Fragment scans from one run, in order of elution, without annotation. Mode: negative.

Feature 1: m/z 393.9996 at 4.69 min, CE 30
59.0163 8
154.0139 100
176.0035 43
236.0094 50
251.9866 68

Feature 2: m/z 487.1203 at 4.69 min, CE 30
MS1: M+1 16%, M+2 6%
59.0131 9
154.0171 100
203.0273 11

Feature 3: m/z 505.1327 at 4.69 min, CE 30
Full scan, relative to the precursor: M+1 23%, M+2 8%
154.0162 100
308.6255 13

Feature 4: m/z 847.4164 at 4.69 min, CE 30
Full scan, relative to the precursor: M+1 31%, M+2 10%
559.1773 45
787.3952 100

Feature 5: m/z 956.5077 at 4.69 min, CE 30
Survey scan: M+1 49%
956.4730 22
956.5144 100

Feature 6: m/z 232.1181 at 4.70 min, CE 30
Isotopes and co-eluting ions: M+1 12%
59.0159 100

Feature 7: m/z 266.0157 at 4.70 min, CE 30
79.9579 24
96.9637 52
124.0070 100

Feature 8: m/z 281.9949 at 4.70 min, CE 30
61.9900 25
79.9610 17
124.0080 100
234.9103 39

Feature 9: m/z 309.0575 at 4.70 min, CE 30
154.0168 100

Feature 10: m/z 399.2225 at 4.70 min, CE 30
87.0116 14
87.0574 5
89.0206 5
103.0519 39
114.0552 55
131.0864 29
217.0110 38
272.9601 13
298.9877 71
316.9523 100
399.2220 20

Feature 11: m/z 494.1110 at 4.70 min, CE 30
154.0179 100

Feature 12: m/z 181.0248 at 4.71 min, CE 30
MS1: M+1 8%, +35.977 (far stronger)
40.0198 100
52.0207 11

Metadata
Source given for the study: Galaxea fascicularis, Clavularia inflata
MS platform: ABI Sciex 6600 TripleTOF
Study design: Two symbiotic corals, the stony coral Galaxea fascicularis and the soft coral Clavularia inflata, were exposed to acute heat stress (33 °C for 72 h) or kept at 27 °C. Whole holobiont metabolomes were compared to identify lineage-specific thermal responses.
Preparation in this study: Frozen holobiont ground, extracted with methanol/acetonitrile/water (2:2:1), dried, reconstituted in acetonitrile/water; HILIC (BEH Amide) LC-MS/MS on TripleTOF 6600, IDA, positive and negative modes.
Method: HILIC, negative mode
Time: 72 h
Material: whole coral holobiont
Treatment: control (27 °C)
Study: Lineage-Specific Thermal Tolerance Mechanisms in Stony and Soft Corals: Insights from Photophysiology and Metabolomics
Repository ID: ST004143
